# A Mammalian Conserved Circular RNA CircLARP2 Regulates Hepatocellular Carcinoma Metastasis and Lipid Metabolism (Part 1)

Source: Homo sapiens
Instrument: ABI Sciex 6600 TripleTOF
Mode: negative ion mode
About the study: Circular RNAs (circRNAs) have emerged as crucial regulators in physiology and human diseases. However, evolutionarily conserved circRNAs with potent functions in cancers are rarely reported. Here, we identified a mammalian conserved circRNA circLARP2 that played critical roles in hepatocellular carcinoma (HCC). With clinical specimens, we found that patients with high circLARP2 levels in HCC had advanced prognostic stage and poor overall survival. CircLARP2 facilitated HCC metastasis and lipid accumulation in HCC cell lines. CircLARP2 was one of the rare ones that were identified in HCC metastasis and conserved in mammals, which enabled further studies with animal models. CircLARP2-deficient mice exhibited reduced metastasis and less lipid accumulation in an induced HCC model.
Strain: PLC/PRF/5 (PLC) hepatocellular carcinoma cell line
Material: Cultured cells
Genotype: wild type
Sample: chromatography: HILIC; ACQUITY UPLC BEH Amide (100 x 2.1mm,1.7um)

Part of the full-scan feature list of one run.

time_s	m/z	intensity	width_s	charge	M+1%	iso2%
775	1022.6322	1.1e5	12	-	-	-
775	1039.6465	1.0e5	11	1	67	-
775	824.5781	9.8e4	12	-	-	-
776	769.6259	1.1e6	9	1	44	-
776	1061.6423	4.8e5	11	1	60	-
776	874.6667	4.2e5	15	1	61	-
776	757.5972	3.3e5	10	1	30	-
776	596.5649	2.7e5	7	1	42	-
776	810.6054	1.2e5	9	1	68	-
777	1055.6248	4.5e5	10	1	55	25
777	942.6499	2.5e5	9	-	-	-
777	850.6539	2.1e5	8	-	-	-
777	1123.6126	2.0e5	11	1	51	-
777	983.6223	1.8e5	12	-	-	-
777	842.6730	1.7e5	6	-	-	-
777	1010.6368	1.2e5	11	1	38	-
777	789.5513	9.6e4	20	-	-	-
778	1234.7697	9.9e5	6	1	71	29
778	1120.7769	9.3e5	6	1	67	26
778	1302.7582	3.0e5	6	1	51	31
778	917.6369	1.5e5	12	-	-	-
778	1002.6014	1.5e5	7	1	68	-
778	833.6127	1.3e5	16	-	-	-
778	811.5695	1.1e5	22	-	-	-
778	985.6288	9.7e4	7	-	-	-
779	1198.8090	8.6e5	7	1	75	26
779	870.6668	5.2e5	11	-	-	-
779	1156.7536	2.5e5	6	1	69	70
779	1266.7953	2.0e5	5	1	58	-
779	1129.6290	1.5e5	9	1	65	-
779	1152.8058	1.5e5	5	1	64	-
779	1030.7453	1.3e5	5	-	-	-
779	791.6033	1.2e5	25	-	-	-
779	1188.7666	1.1e5	6	-	-	-
779	1183.7744	9.7e4	5	-	-	-
780	918.6645	5.7e5	8	1	64	-
780	248.9614	3.5e5	12	-	-	-
780	310.9320	3.0e5	12	-	-	-
780	1189.7708	2.5e5	12	1	63	27
780	316.9488	2.1e5	13	-	-	-
780	650.6114	2.0e5	12	1	57	-
780	908.6788	1.9e5	7	-	-	-
780	726.6282	1.7e5	19	1	42	-
780	743.6127	1.6e5	8	1	41	-
780	831.5979	1.3e5	17	-	-	-
780	1499.9281	1.2e5	6	1	85	-
781	678.6071	8.2e5	9	1	53	22
781	696.6176	7.9e5	8	1	51	18
781	972.7387	6.1e5	7	1	60	20
781	746.5714	4.2e5	8	1	56	16
781	1086.7317	3.7e5	6	1	75	26
781	810.5661	2.3e5	25	-	-	-
781	908.5645	1.7e5	9	1	85	-
781	824.6656	1.7e5	8	1	62	-
781	882.6646	1.6e5	11	-	-	-
781	802.5640	1.5e5	60	-	-	-
781	934.5797	1.3e5	19	-	-	-
781	673.4838	1.2e5	52	-	-	-
781	226.9661	1.1e5	14	-	-	-
783	732.5792	8.0e5	7	1	47	14
783	840.5770	6.2e5	13	1	48	21
783	866.5916	5.2e5	19	1	56	20
783	708.6180	4.7e5	6	1	49	-
783	871.6987	4.1e5	4	-	-	-
783	778.5690	2.6e5	7	1	53	-
783	746.4976	2.1e5	6	1	42	-
783	703.6027	1.9e5	7	-	-	-
783	653.5942	1.5e5	6	-	-	-
783	1562.9313	1.4e5	5	-	-	-
783	686.5892	1.3e5	5	-	-	-
783	872.5710	1.1e5	15	-	-	-
783	1154.7190	1.0e5	4	-	-	-
783	990.6515	9.4e5	10	1	66	20
783	1409.8930	4.8e5	7	1	88	34
783	1052.6232	1.9e5	6	-	-	-
783	876.6550	1.9e5	4	-	-	-
783	622.5803	1.8e5	11	-	-	-
783	1060.7152	1.3e5	6	1	74	-
783	1477.8803	1.1e5	5	1	111	-
785	628.5463	1.1e6	7	1	40	33
785	706.5633	5.0e5	8	1	37	-
785	1732.3405	4.7e5	6	1	106	53
785	938.6347	3.5e5	7	1	60	-
785	916.6059	2.6e5	7	1	60	-
785	953.5942	2.3e5	7	1	56	-
785	1006.6217	1.8e5	6	-	-	-
785	720.4820	1.7e5	5	-	-	-
785	896.6833	1.6e5	19	-	-	-
785	1658.3036	1.3e5	6	1	97	-
785	677.5865	1.2e5	6	-	-	-
785	1654.3216	1.1e5	6	-	-	-
786	1664.3526	9.5e5	6	1	105	67
786	893.6860	5.2e5	6	1	48	25
786	984.6357	4.3e5	8	1	67	36
786	968.6543	3.9e5	7	1	78	-
786	652.5907	3.5e5	7	-	-	-
786	946.7288	3.3e5	7	1	63	-
786	1618.3441	2.9e5	8	1	125	74
786	936.5821	2.5e5	8	-	-	-
786	1608.2787	2.2e5	6	1	64	-
786	1058.6381	2.2e5	10	-	-	-
786	752.5536	2.1e5	8	1	63	-
786	855.2326	1.7e5	6	-	-	-
786	647.6171	1.7e5	9	-	-	-
786	938.6909	1.5e5	25	-	-	-
786	1074.6048	1.3e5	5	-	-	-
786	852.6525	1.2e5	17	-	-	-
786	1363.8866	1.2e5	11	-	-	-
786	1448.2531	1.1e5	4	1	71	-
786	886.7063	9.6e4	22	-	-	-
787	1669.3681	6.1e5	7	1	90	-
788	1638.3360	4.8e5	6	1	120	54
788	1291.8657	4.7e5	7	1	92	31
788	1582.2650	2.4e5	9	1	122	58
788	1593.3324	2.3e5	5	-	-	-
788	849.6628	1.6e5	7	1	74	-
788	1709.3310	1.3e5	7	-	-	-
788	401.0791	9.7e4	55	-	-	-
789	1373.8483	3.4e5	9	1	71	58
789	942.6397	2.4e5	8	1	46	-
789	1406.8619	2.1e5	9	1	67	-
789	958.6199	2.1e5	8	-	-	-
789	989.6534	2.0e5	12	-	-	-
789	1706.3244	1.9e5	4	1	126	-
789	996.6736	1.8e5	9	-	-	-
789	1336.2126	1.6e5	7	-	-	-
789	1400.8666	1.1e5	8	1	103	-
789	720.6178	9.7e4	7	-	-	-
789	217.7420	9.7e4	9	-	-	-
790	734.6332	7.9e5	7	1	58	12
790	805.5831	6.0e5	41	-	-	-
790	772.5146	4.3e5	7	-	-	-
790	806.6138	3.9e5	7	1	42	-
790	729.6177	3.7e5	7	1	61	-
790	1643.3538	3.1e5	7	1	120	60
790	792.5923	3.0e5	9	1	55	-
790	1612.3176	2.6e5	5	1	113	56
790	890.5927	2.5e5	10	1	61	-
790	1519.8526	2.4e5	9	1	97	-
790	1337.2170	2.3e5	5	-	-	-
790	867.6709	2.2e5	7	-	-	-
790	1475.2693	1.9e5	6	-	-	-
790	828.2347	1.8e5	4	-	-	-
790	690.2838	1.7e5	3	-	-	-
790	690.9466	1.5e5	6	1	51	-
790	1467.8349	1.4e5	6	1	92	-
790	1642.3426	1.3e5	9	-	-	-
790	1474.2653	1.2e5	9	-	-	-
790	1712.3455	1.1e5	4	-	-	-
790	245.9842	1.0e5	46	-	-	-
790	1567.3184	9.5e4	4	-	-	-
790	732.6160	9.5e4	11	-	-	-
791	964.6354	4.9e5	8	1	56	20
791	984.7381	4.6e5	7	1	71	28
791	1098.7325	2.9e5	5	1	50	-
791	927.5769	1.2e5	7	1	93	-
791	1441.8390	1.0e5	8	1	82	-
791	789.5210	9.5e4	5	-	-	-
792	920.6787	9.3e5	11	1	69	-
792	773.6554	7.7e5	8	1	51	17
792	1405.8588	2.8e5	8	-	-	-
792	700.6125	1.4e5	6	-	-	-
792	814.6814	1.4e5	7	-	-	-
792	963.6379	1.4e5	6	-	-	-
792	1032.6227	1.2e5	8	-	-	-
793	880.6913	3.5e5	8	1	54	-
793	657.5627	2.6e5	6	-	-	-
793	670.6013	2.5e5	6	1	39	-
793	825.6222	2.5e5	15	1	54	-
793	778.5687	2.1e5	6	-	-	-
793	970.6585	1.6e5	14	-	-	-
793	1063.6545	1.1e5	8	-	-	-
794	901.6692	9.8e5	10	1	49	14
794	732.5792	8.0e5	6	1	40	-
794	709.6229	1.9e5	5	-	-	-
794	746.4981	1.6e5	7	-	-	-
794	789.6151	1.5e5	7	-	-	-
794	703.6019	1.4e5	5	-	-	-
794	702.5463	1.2e5	5	-	-	-
794	1080.7277	1.1e5	6	-	-	-
794	886.6172	9.7e4	8	-	-	-
794	446.9075	9.3e4	16	-	-	-
795	1036.7557	1.1e6	6	1	57	20
795	811.6735	8.9e5	8	1	52	-
795	890.6674	5.6e5	9	1	56	19
795	1007.6703	3.7e5	8	1	68	16
795	1140.7044	3.6e5	6	1	69	-
795	990.7514	3.0e5	6	1	65	-
795	994.7029	2.7e5	5	-	-	-
795	1001.6538	1.7e5	6	1	64	-
795	1021.7207	1.2e5	6	1	50	-
795	1088.6869	1.1e5	4	-	-	-
795	1208.6921	1.0e5	4	-	-	-
795	694.6013	9.8e4	7	-	-	-
796	1247.8409	3.9e5	7	1	63	27
796	1104.7428	2.0e5	6	1	76	-
796	1026.7131	1.6e5	5	1	56	-
796	1201.8350	1.5e5	9	1	79	-
796	1069.6401	1.1e5	8	-	-	-
796	931.6557	1.0e5	12	-	-	-
